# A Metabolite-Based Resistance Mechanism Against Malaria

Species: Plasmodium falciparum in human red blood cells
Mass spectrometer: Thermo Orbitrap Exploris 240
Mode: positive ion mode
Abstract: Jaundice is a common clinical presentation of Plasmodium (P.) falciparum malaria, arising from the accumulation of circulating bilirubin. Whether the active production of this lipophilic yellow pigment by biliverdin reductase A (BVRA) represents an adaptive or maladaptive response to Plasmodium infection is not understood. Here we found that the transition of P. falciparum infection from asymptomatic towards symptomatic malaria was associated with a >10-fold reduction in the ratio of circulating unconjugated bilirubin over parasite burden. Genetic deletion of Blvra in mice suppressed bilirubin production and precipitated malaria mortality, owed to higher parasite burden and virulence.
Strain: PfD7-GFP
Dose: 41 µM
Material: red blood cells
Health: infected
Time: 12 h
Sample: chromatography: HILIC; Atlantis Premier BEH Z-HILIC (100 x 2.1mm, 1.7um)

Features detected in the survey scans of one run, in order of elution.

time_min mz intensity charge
8.30 172.133 8.1e4 -
8.30 256.175 8.0e4 -
8.30 300.201 7.4e4 -
8.32 187.107 1.3e5 1
8.32 261.144 1.1e5 -
8.32 160.097 8.8e4 -
8.32 261.130 7.8e4 -
8.32 262.128 6.2e4 -
8.32 170.117 5.9e4 -
8.34 733.995 1.3e5 -
8.34 731.998 1.1e5 -
8.34 735.992 9.9e4 -
8.37 285.046 3.5e5 -
8.37 338.050 2.4e5 -
8.37 283.049 2.1e5 -
8.37 287.044 2.0e5 -
8.37 340.047 1.9e5 -
8.37 179.040 1.9e5 -
8.37 707.074 1.5e5 1
8.37 336.053 1.2e5 -
8.37 552.059 1.2e5 -
8.37 553.058 1.2e5 -
8.37 551.061 9.3e4 -
8.37 721.054 8.9e4 -
8.37 289.041 7.5e4 -
8.37 79.230 6.5e4 -
8.37 555.055 6.3e4 1
8.37 181.037 6.1e4 -
8.37 71.037 6.0e4 -
8.38 554.056 9.4e4 -
8.38 342.044 8.1e4 -
8.41 80.948 5.4e5 -
8.41 718.021 2.2e5 -
8.41 720.018 1.8e5 -
8.41 343.005 6.5e4 -
8.43 104.070 2.8e5 -
8.43 716.024 2.0e5 -
8.43 722.015 1.1e5 -
8.43 714.027 1.0e5 -
8.43 290.002 9.8e4 -
8.43 93.019 6.2e4 -
8.46 432.693 5.7e5 -
8.46 256.820 4.0e5 -
8.46 434.690 3.2e5 -
8.46 490.651 3.1e5 -
8.46 488.654 3.0e5 -
8.46 254.823 2.9e5 -
8.46 372.737 2.9e5 -
8.46 428.699 2.9e5 -
8.46 200.859 2.5e5 -
8.46 374.734 2.4e5 -
8.46 140.903 2.4e5 -
8.46 318.773 2.2e5 -
8.46 258.817 1.7e5 -
8.46 370.740 1.3e5 -
8.46 112.095 7.4e4 -
8.46 80.949 5.8e4 -
8.47 392.795 5.1e5 -
8.47 324.808 5.1e5 -
8.47 322.810 4.6e5 -
8.47 148.935 4.3e5 -
8.47 390.798 3.7e5 -
8.47 458.785 2.9e5 -
8.47 326.805 2.8e5 -
8.47 173.078 2.7e5 -
8.47 526.772 2.6e5 -
8.47 382.766 2.5e5 -
8.47 442.722 2.0e5 -
8.47 336.833 1.8e5 -
8.47 264.852 1.8e5 -
8.47 380.769 1.6e5 -
8.47 266.849 1.4e5 -
8.47 210.888 1.3e5 -
8.47 182.090 8.5e4 -
8.47 341.266 7.2e4 -
8.49 470.811 5.6e5 -
8.49 468.814 5.4e5 -
8.49 538.798 4.8e5 -
8.49 276.878 4.8e5 -
8.49 460.782 4.2e5 -
8.49 536.801 4.2e5 -
8.49 604.788 3.7e5 -
8.49 606.785 3.4e5 -
8.49 528.769 3.2e5 -
8.49 674.773 2.8e5 -
8.49 596.757 2.8e5 -
8.49 672.776 2.8e5 -
8.49 404.821 2.3e5 -
8.49 346.862 2.2e5 -
8.49 594.760 2.1e5 -
8.49 414.849 2.1e5 -
8.49 664.744 2.0e5 -
8.49 586.728 1.8e5 -
8.49 472.808 1.8e5 -
8.49 150.932 1.7e5 -
8.49 732.731 1.6e5 -
8.49 662.747 1.5e5 -
8.49 540.795 1.4e5 -
8.49 530.766 1.4e5 -
8.49 608.783 1.4e5 -
8.49 352.245 1.3e5 -
8.49 598.754 1.3e5 -
8.49 305.157 1.1e5 -
8.49 121.974 9.5e4 -
8.49 278.875 8.5e4 -
8.49 618.811 7.5e4 -
8.50 682.804 4.4e5 -
8.50 750.792 3.8e5 1
8.50 684.802 2.9e5 -
8.50 740.763 2.0e5 -
8.50 742.760 1.7e5 -
8.50 135.003 1.4e5 -
8.50 810.747 1.1e5 -
8.50 550.823 1.0e5 -
8.50 808.750 1.0e5 -
8.50 886.766 9.3e4 -
8.50 482.836 8.6e4 -
8.50 676.770 8.4e4 -
8.52 818.779 2.3e5 1
8.52 270.977 1.0e5 -
8.52 888.764 8.3e4 -
8.52 65.013 7.7e4 -
8.52 267.978 7.4e4 -
8.52 443.333 6.2e4 -
8.54 760.821 5.7e5 1
8.54 105.042 3.0e5 -
8.54 132.003 2.1e5 -
8.54 794.814 9.0e4 -
8.54 891.780 6.6e4 1
8.54 399.307 6.2e4 -
8.54 429.318 6.2e4 -
8.55 838.836 4.6e5 1
8.55 828.808 4.1e5 1
8.55 896.795 1.7e5 1
8.55 833.822 1.1e5 -
8.55 62.988 1.1e5 -
8.55 804.843 8.6e4 -
8.55 226.939 7.5e4 -
8.55 765.835 7.4e4 -
8.55 862.801 7.2e4 -
8.55 868.815 7.1e4 -
8.55 863.800 6.8e4 -
8.57 799.828 1.2e5 1
8.57 872.830 9.0e4 -
8.57 736.856 6.2e4 -
8.58 146.165 4.0e5 1
8.60 261.130 3.6e5 1
8.60 273.167 8.0e4 -
8.61 217.104 3.5e5 -
8.61 250.041 1.3e5 -
8.61 215.125 7.0e4 -
8.61 331.209 6.2e4 -
8.63 116.070 2.3e5 -
8.63 417.879 5.9e4 -
8.64 132.102 4.6e5 -
8.64 146.165 4.4e5 -
8.64 144.102 2.8e5 1
8.64 378.900 1.2e5 -
8.64 446.887 1.2e5 -
8.64 514.874 8.2e4 -
8.64 504.846 6.7e4 -
8.64 582.861 5.9e4 -
8.66 242.925 2.8e5 -
8.66 310.912 8.2e4 -
8.66 117.138 8.1e4 -
8.66 144.065 6.7e4 -
8.67 194.117 3.4e5 -
8.67 232.896 1.3e5 -
8.67 436.858 7.2e4 -
8.67 368.871 6.7e4 -
8.67 349.891 6.6e4 -
8.69 112.095 7.4e4 -
8.69 306.894 6.0e4 -
8.72 305.148 2.9e5 1
8.75 115.123 3.3e5 -
8.75 261.144 3.0e5 1
8.75 72.081 2.3e5 -
8.75 97.076 6.1e4 -
8.77 139.123 2.2e5 -
8.80 494.811 8.0e4 -
8.81 245.106 1.1e5 1
8.81 187.107 7.4e4 -
8.81 274.085 6.3e4 -
8.83 132.076 2.7e5 -
8.84 230.095 2.8e5 1
8.86 118.086 3.7e5 -
8.87 113.107 3.3e5 -
8.87 176.029 2.2e5 1
8.87 278.123 1.0e5 1
8.91 114.066 3.0e5 -
8.91 90.055 3.0e5 -
8.91 133.073 1.3e5 -
8.92 166.086 8.2e4 -
8.92 253.121 6.6e4 -
8.94 86.060 8.6e4 -
8.95 247.129 6.3e4 -
8.97 176.040 5.4e5 1
8.97 184.985 2.6e5 -
8.98 136.048 3.0e5 1
8.98 406.131 2.0e5 1
